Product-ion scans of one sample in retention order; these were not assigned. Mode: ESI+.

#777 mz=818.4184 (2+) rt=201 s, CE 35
+++ over 50% | 736.5034 / 777.9382 / 786.5923
++ 15 to 50% | 666.0029 / 679.7993 / 680.4283 / 744.5347 / 801.0903 / 1164.5110 / 1165.4825 / 1221.4849
+ up to 15% | 472.2484 / 571.3593 / 688.0375 / 722.5992 / 727.6199 / 743.7120 / 808.4307 / 994.4434 / 995.4100 / 1065.4094 / 1066.4288 / 1222.6287 / 1358.5198 / 1359.7201

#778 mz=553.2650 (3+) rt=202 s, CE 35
+++ over 50% | 632.0448 / 690.2859 / 691.0272
++ 15 to 50% | 425.9509 / 451.2935 / 456.9965 / 460.7585 / 473.8914 / 481.3427 / 519.8639 / 529.5246 / 532.1514 / 533.1466 / 538.4902 / 541.5035 / 542.2018 / 547.2540 / 575.4673 / 621.9451 / 676.5266 / 681.6484 / 701.5215 / 732.8018 / 733.4035
+ up to 15% | 332.7285 / 421.0963 / 466.4631 / 468.0929 / 490.0052 / 533.7647 / 566.4445 / 630.4033 / 668.2719 / 677.5850 / 682.5158 / 747.0692

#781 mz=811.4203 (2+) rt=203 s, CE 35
+++ over 50% | 736.7891
++ 15 to 50% | 680.2092 / 680.8986 / 737.4939 / 788.2602 / 793.6793 / 1165.4666
+ up to 15% | 666.2007 / 666.9550 / 722.8149 / 723.4631 / 728.0306 / 789.0068 / 1065.4633 / 1066.5493 / 1164.6073 / 1166.5376 / 1222.5820

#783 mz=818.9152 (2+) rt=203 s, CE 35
+++ over 50% | 680.0330 / 736.5516 / 777.7867 / 786.3743 / 787.0343 / 1164.4838
++ 15 to 50% | 666.0563 / 744.5093 / 778.4484 / 801.5425 / 1065.3683 / 1165.5569 / 1221.4683
+ up to 15% | 308.3013 / 455.0526 / 472.3764 / 571.3971 / 642.3670 / 680.9849 / 688.0090 / 722.5089 / 727.6199 / 737.4033 / 764.2318 / 779.1409 / 796.0341 / 800.7858 / 808.3310 / 809.5882 / 994.4455 / 995.4866 / 1066.4758 / 1166.5693 / 1222.4476 / 1358.5240 / 1359.5352

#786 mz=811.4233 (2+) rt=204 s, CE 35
+++ over 50% | 736.8932
++ 15 to 50% | 680.2507 / 788.5822
+ up to 15% | 666.1403 / 680.9777 / 722.9567 / 793.2391 / 794.0811 / 1066.4556 / 1164.4716 / 1165.5142 / 1166.4531 / 1222.5350

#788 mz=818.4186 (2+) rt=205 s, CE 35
+++ over 50% | 786.5964
++ 15 to 50% | 666.1054 / 679.9590 / 736.2285 / 736.8663 / 777.7877 / 1065.5114 / 1164.4729 / 1165.4745
+ up to 15% | 442.0219 / 472.2035 / 571.2944 / 642.3649 / 722.6605 / 744.5275 / 778.4250 / 800.9788 / 801.6320 / 808.2946 / 994.4240 / 995.4202 / 1066.4785 / 1221.5160 / 1222.5388 / 1358.6376

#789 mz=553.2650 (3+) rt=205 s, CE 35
+++ over 50% | 690.5886
++ 15 to 50% | 425.8992 / 457.1541 / 460.7607 / 533.7827 / 541.9872 / 575.4775 / 631.7505 / 632.4597 / 676.5627 / 701.7802 / 733.1196
+ up to 15% | 451.2487 / 466.3500 / 473.8204 / 481.1340 / 489.9177 / 498.1002 / 499.2020 / 519.6712 / 527.6248 / 529.8796 / 532.0555 / 533.0790 / 538.4496 / 583.4115 / 621.5918 / 622.2291 / 630.6049 / 668.3571 / 677.5914 / 680.4915 / 681.6195 / 682.2914 / 747.1028 / 747.9273

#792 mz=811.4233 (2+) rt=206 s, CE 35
+++ over 50% | 737.0203
++ 15 to 50% | 680.2327 / 681.0389 / 788.5455
+ up to 15% | 666.2587 / 723.0284 / 728.0912 / 736.3220 / 793.6964 / 802.2446 / 1065.3713 / 1066.3822 / 1164.6680 / 1165.5245 / 1166.5645 / 1222.5538

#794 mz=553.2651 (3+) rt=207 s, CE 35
+++ over 50% | 541.8879 / 621.8434 / 632.0135 / 676.4877 / 690.2219 / 691.0351
++ 15 to 50% | 426.0333 / 451.4764 / 457.2045 / 460.8706 / 466.0859 / 481.5453 / 489.5865 / 498.6517 / 529.4153 / 532.3026 / 533.6526 / 538.3946 / 547.4525 / 575.2515 / 575.9828 / 583.2724 / 681.6328 / 701.3043 / 701.9985 / 724.6281 / 732.7889 / 733.6489 / 746.7885 / 820.9935
+ up to 15% | 472.0182 / 473.8076 / 505.0202 / 539.2383 / 669.0349 / 682.5410

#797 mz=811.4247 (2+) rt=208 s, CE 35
+++ over 50% | 680.2485 / 736.7529
++ 15 to 50% | 681.0171 / 737.4829 / 788.2914 / 1165.5243
+ up to 15% | 666.2209 / 722.9968 / 728.0455 / 789.0316 / 793.2286 / 793.9880 / 802.1545 / 995.6078 / 1065.5927 / 1066.4880 / 1164.4768 / 1166.6189 / 1222.5502 / 1223.5414

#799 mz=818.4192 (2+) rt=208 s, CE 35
+++ over 50% | 680.0191 / 777.9586 / 786.5836
++ 15 to 50% | 722.4632 / 736.2520 / 736.9130 / 801.2231 / 1065.6041 / 1164.4949 / 1165.6213
+ up to 15% | 440.0365 / 441.9731 / 472.2308 / 571.3419 / 642.3207 / 665.7379 / 666.4346 / 727.8035 / 744.4419 / 808.3473 / 994.3834 / 1066.6399 / 1221.4764 / 1222.5271 / 1358.5256

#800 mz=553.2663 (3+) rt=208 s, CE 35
+++ over 50% | 631.9734 / 690.5407
++ 15 to 50% | 425.9505 / 451.4527 / 457.0716 / 460.7111 / 498.4772 / 532.2135 / 533.4982 / 538.5032 / 541.9532 / 547.3372 / 575.4547 / 676.2419 / 677.0067 / 681.9986 / 691.5001 / 701.5054 / 733.1838 / 747.1551
+ up to 15% | 473.6865 / 481.1155 / 489.0789 / 489.9344 / 504.7802 / 519.8984 / 526.3362 / 528.1466 / 529.2693 / 583.3505 / 621.7922 / 622.5629 / 630.5497 / 633.0606 / 668.1597 / 669.0141

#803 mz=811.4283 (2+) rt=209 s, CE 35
+++ over 50% | 680.2280 / 736.7178
++ 15 to 50% | 680.9672 / 722.8959 / 737.4235 / 788.5170 / 1165.4739
+ up to 15% | 666.3321 / 666.9864 / 793.6025 / 1066.4088 / 1164.4597 / 1166.6721 / 1222.5198

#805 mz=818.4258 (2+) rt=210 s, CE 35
+++ over 50% | 680.0596 / 736.4992 / 786.5965
++ 15 to 50% | 665.9688 / 777.8076 / 778.4368 / 801.0311 / 1065.4768 / 1164.4801 / 1165.5261 / 1221.4336
+ up to 15% | 308.1909 / 442.0643 / 455.1621 / 472.2745 / 642.3959 / 687.9963 / 722.5702 / 744.4803 / 801.8826 / 808.3500 / 994.4246 / 1066.5923 / 1222.5403 / 1358.4590

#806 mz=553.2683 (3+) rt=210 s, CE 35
+++ over 50% | 631.6752 / 676.5216 / 690.2355 / 690.9345 / 701.6058
++ 15 to 50% | 425.9238 / 451.2786 / 457.0845 / 460.7568 / 466.3932 / 468.1021 / 481.3076 / 520.1746 / 532.0980 / 533.4396 / 538.4424 / 541.5886 / 542.1955 / 575.4617 / 621.9814 / 632.5901 / 681.5974 / 682.4265 / 733.0455 / 747.0660
+ up to 15% | 421.0596 / 473.4694 / 489.6616 / 518.5018 / 527.6738 / 530.5734 / 534.1845 / 622.9019 / 630.3005 / 636.9117 / 820.9070

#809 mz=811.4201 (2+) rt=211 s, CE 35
+++ over 50% | 680.3675 / 736.9965
++ 15 to 50% | 788.5442 / 1165.5039
+ up to 15% | 666.2179 / 722.9920 / 728.0803 / 736.3904 / 737.9756 / 793.4538 / 794.2349 / 1066.4357 / 1164.4978 / 1166.6191 / 1222.5137

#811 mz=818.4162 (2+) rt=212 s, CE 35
+++ over 50% | 680.0028 / 736.3048 / 786.6084
++ 15 to 50% | 666.0071 / 736.9696 / 777.7756 / 778.5276 / 1065.4312 / 1164.5062 / 1165.6216 / 1221.4648
+ up to 15% | 439.8864 / 442.0200 / 472.1861 / 571.2638 / 687.9474 / 722.3976 / 722.9996 / 727.7218 / 744.1942 / 800.7636 / 801.4871 / 808.5618 / 994.4861 / 995.3856 / 1066.4387 / 1222.5172 / 1358.5363

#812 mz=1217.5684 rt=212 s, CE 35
+++ over 50% | 608.0834 / 780.4225
++ 15 to 50% | 779.3972 / 839.3624 / 947.1909

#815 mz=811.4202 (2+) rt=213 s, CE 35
+++ over 50% | 680.2458 / 736.7550
++ 15 to 50% | 666.4670 / 680.9721 / 737.4814 / 788.4495 / 1165.5128
+ up to 15% | 665.7137 / 722.7391 / 723.4890 / 728.0749 / 793.2856 / 794.0815 / 802.1939 / 1065.4221 / 1066.4780 / 1164.4932 / 1166.5269 / 1222.5110

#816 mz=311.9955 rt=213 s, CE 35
+++ over 50% | 246.0259 / 269.9998 / 283.9987
++ 15 to 50% | 204.0095 / 248.0909
+ up to 15% | 177.1036 / 206.0738 / 208.0613 / 210.1671 / 211.1594 / 247.2058 / 249.0204

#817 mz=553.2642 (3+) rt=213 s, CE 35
+++ over 50% | 631.9230 / 690.5372
++ 15 to 50% | 532.0889 / 541.8756 / 575.4385 / 622.0026 / 676.3147 / 677.0919 / 733.5547
+ up to 15% | 425.7052 / 451.3746 / 457.0138 / 460.7239 / 466.5293 / 468.0186 / 473.4027 / 481.4539 / 490.0677 / 498.3491 / 518.5975 / 527.5673 / 529.4721 / 533.7408 / 538.1557 / 547.4077 / 583.3499 / 623.6242 / 630.4757 / 681.7112 / 682.4662 / 691.3718 / 701.2313 / 702.0036 / 732.8459 / 746.7753 / 821.2839

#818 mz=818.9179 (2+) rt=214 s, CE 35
+++ over 50% | 786.5667
++ 15 to 50% | 679.8040 / 680.4718 / 736.3355 / 737.0805 / 777.9913 / 1065.4119 / 1164.5166 / 1165.5354
+ up to 15% | 308.1555 / 472.3092 / 571.2345 / 642.3757 / 665.7828 / 666.5086 / 688.0241 / 722.5888 / 744.5485 / 778.9368 / 787.4517 / 801.0403 / 802.0005 / 808.4367 / 994.4006 / 1066.4331 / 1221.4882 / 1222.6036 / 1358.6244 / 1359.6029

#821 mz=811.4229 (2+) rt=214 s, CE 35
+++ over 50% | 736.9462
++ 15 to 50% | 680.2199 / 680.8865 / 788.5778 / 1165.4840
+ up to 15% | 666.1639 / 666.9180 / 722.7661 / 723.4681 / 728.2889 / 737.9516 / 794.0215 / 1065.4375 / 1066.4546 / 1164.5547 / 1166.4487 / 1222.5571

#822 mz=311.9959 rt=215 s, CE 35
+++ over 50% | 246.0276 / 283.9513
++ 15 to 50% | 204.0359 / 248.0477 / 269.9069
+ up to 15% | 177.1239 / 205.9495 / 210.1500 / 211.1772 / 247.0909 / 249.1370

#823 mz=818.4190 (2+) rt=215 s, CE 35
+++ over 50% | 736.5456 / 786.5696
++ 15 to 50% | 665.9994 / 679.9883 / 778.1724 / 1164.4883 / 1165.5256
+ up to 15% | 442.0112 / 455.3158 / 472.2813 / 571.2567 / 642.2560 / 673.8312 / 722.6070 / 744.2265 / 744.9863 / 777.4842 / 800.7798 / 801.5907 / 994.5178 / 1065.5012 / 1066.4735 / 1221.4026 / 1222.5344 / 1358.5530

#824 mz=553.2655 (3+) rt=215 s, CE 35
+++ over 50% | 690.4946
++ 15 to 50% | 425.9068 / 451.3336 / 457.0281 / 529.3943 / 533.5558 / 541.9199 / 575.4936 / 621.9024 / 632.0188 / 676.2697 / 677.0180 / 681.6917 / 701.3154 / 732.9719 / 747.0540
+ up to 15% | 460.6860 / 468.0942 / 472.1566 / 481.1552 / 489.5650 / 490.6849 / 504.2366 / 519.7960 / 527.7056 / 532.0699 / 538.4118 / 547.2300 / 583.4062 / 622.5988 / 630.5438 / 632.9011 / 682.5300 / 691.3113 / 702.1668 / 733.9050

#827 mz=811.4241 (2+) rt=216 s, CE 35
+++ over 50% | 736.9484
++ 15 to 50% | 680.2914 / 788.4888
+ up to 15% | 666.2355 / 722.9020 / 728.1895 / 794.0895 / 1066.4518 / 1164.6404 / 1165.5879 / 1166.6116 / 1222.6366

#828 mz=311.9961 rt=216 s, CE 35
+++ over 50% | 246.0133 / 284.0253
++ 15 to 50% | 204.0099 / 248.0742 / 269.9347
+ up to 15% | 176.9820 / 205.9634 / 210.0635 / 211.1560 / 247.0928 / 249.1783

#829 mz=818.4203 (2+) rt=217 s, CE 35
+++ over 50% | 679.9647 / 736.2446 / 786.5983
++ 15 to 50% | 666.0298 / 736.9193 / 778.0136 / 1065.4403 / 1164.5103 / 1165.4778
+ up to 15% | 442.0798 / 472.3043 / 571.3051 / 642.2281 / 688.0194 / 722.3467 / 727.5751 / 744.2911 / 795.7975 / 801.5668 / 808.4874 / 994.4438 / 1066.4900 / 1221.3989 / 1222.5571 / 1358.4668

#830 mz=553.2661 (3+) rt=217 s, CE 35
+++ over 50% | 632.0246 / 690.4999
++ 15 to 50% | 425.9296 / 457.0729 / 481.0668 / 527.6522 / 533.3511 / 541.9038 / 575.4597 / 621.9994 / 676.4911 / 682.0929 / 701.5060 / 733.0907 / 747.1042
+ up to 15% | 451.3965 / 460.7455 / 466.4405 / 467.9952 / 473.6440 / 490.3653 / 498.4060 / 510.6750 / 519.9061 / 528.9833 / 532.0082 / 538.1312 / 538.8391 / 583.3434 / 623.0536 / 630.4319 / 677.5775 / 681.4128 / 691.2894 / 724.1633 / 821.0157

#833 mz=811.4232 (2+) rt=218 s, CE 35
+++ over 50% | 680.5656 / 736.7682
++ 15 to 50% | 679.9062 / 737.4524 / 788.2407 / 1165.5228
+ up to 15% | 666.5145 / 722.7581 / 723.4453 / 728.1712 / 788.9373 / 793.6942 / 802.0257 / 1065.4260 / 1066.4865 / 1164.4409 / 1166.4679 / 1222.5453

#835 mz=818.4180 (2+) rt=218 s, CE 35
+++ over 50% | 680.0241 / 736.4886 / 778.0349 / 786.5880
++ 15 to 50% | 666.0944 / 1065.4099 / 1164.4929 / 1165.5061
+ up to 15% | 441.9252 / 455.2681 / 472.2169 / 642.3878 / 688.1312 / 722.5364 / 727.6454 / 744.1964 / 744.8668 / 764.2453 / 800.6002 / 801.2932 / 808.4697 / 994.4753 / 1066.5715 / 1221.5239 / 1222.5870 / 1358.5981

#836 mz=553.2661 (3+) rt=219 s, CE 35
+++ over 50% | 632.0936 / 690.5463
++ 15 to 50% | 425.8977 / 451.4937 / 457.0949 / 468.3789 / 473.7887 / 519.9612 / 532.1288 / 533.0270 / 538.4637 / 541.8542 / 575.5219 / 621.7197 / 676.4123 / 681.8828 / 701.5778 / 733.0518
+ up to 15% | 460.3828 / 489.8106 / 526.3756 / 527.3583 / 529.3044 / 533.8987 / 547.4765 / 622.5178 / 633.0307 / 668.1824 / 669.4361 / 677.4477 / 680.4626 / 691.4603 / 724.5955 / 746.9022 / 747.7415 / 821.1331

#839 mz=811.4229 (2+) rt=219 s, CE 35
+++ over 50% | 680.5109 / 736.7762
++ 15 to 50% | 722.7969 / 737.4643 / 788.4327 / 1165.4791
+ up to 15% | 666.2197 / 666.8925 / 679.8345 / 723.5661 / 793.1686 / 793.8203 / 1066.4121 / 1164.4790 / 1166.4606 / 1222.4735

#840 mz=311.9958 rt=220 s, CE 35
+++ over 50% | 270.0119 / 283.9611
++ 15 to 50% | 203.9975 / 246.0486 / 248.0621
+ up to 15% | 177.0600 / 205.9052 / 210.1118 / 211.1135 / 247.0806 / 249.0988

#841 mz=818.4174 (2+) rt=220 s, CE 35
+++ over 50% | 680.0590 / 786.5283
++ 15 to 50% | 736.2704 / 736.8813 / 777.7752 / 778.3868 / 801.0325 / 1164.4586 / 1165.5444 / 1221.4464
+ up to 15% | 442.0173 / 455.1647 / 472.2556 / 571.3036 / 642.2391 / 666.0015 / 687.8574 / 722.6661 / 744.5316 / 764.2905 / 801.8165 / 994.4843 / 1065.4675 / 1066.4834 / 1222.6421 / 1358.6652

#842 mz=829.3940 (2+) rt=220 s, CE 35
+++ over 50% | 583.3314
++ 15 to 50% | 584.4713 / 710.0553 / 797.6083 / 812.4391 / 1058.3612 / 1059.3529 / 1075.3093
+ up to 15% | 344.3209 / 538.4467 / 629.2563 / 631.8080 / 680.3611 / 692.3249 / 701.1109 / 707.5043 / 808.6204 / 811.6838 / 820.6808 / 821.5264 / 850.2972 / 960.3540 / 961.3755 / 978.2792 / 987.3374 / 1040.2283 / 1057.4175 / 1076.3838 / 1619.5370 / 1620.6544

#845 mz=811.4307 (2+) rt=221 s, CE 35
+++ over 50% | 736.7145 / 737.4890
++ 15 to 50% | 666.1949 / 680.1755 / 681.0292 / 788.5013 / 1165.5183
+ up to 15% | 722.8217 / 727.8394 / 793.5260 / 801.8755 / 1065.3754 / 1066.4077 / 1067.5575 / 1164.5007 / 1166.5863 / 1221.5120 / 1222.5234

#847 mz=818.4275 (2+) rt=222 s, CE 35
+++ over 50% | 736.4664 / 786.5977
++ 15 to 50% | 679.8476 / 680.4716 / 777.7871 / 778.4089 / 801.1024 / 1164.4713 / 1165.5220
+ up to 15% | 441.8824 / 472.2733 / 642.4355 / 665.9105 / 688.0226 / 722.5396 / 727.6218 / 744.2902 / 994.4626 / 1065.4452 / 1066.5803 / 1221.4792 / 1222.4180 / 1358.5446 / 1359.5421

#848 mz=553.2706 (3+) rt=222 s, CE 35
+++ over 50% | 690.4874
++ 15 to 50% | 425.9982 / 451.3987 / 457.1053 / 460.5698 / 519.8607 / 541.8427 / 575.4505 / 621.9919 / 631.7820 / 632.5584 / 676.4543 / 681.5683 / 701.7653 / 733.4805 / 746.9722
+ up to 15% | 468.1144 / 473.8798 / 481.2141 / 489.3627 / 526.2808 / 527.6228 / 529.7390 / 532.0054 / 533.1273 / 533.8907 / 536.2482 / 538.4866 / 583.3430 / 630.5389 / 668.1536 / 677.5491 / 682.2675 / 691.3173 / 732.8552 / 820.8258

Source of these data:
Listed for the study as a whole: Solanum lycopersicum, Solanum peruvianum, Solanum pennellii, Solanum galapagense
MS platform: LTQ-FT (Thermo Fisher Scientific)
Sample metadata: tissue: fruit; organism: Solanum habrochaites; cultivar: LA1777
Data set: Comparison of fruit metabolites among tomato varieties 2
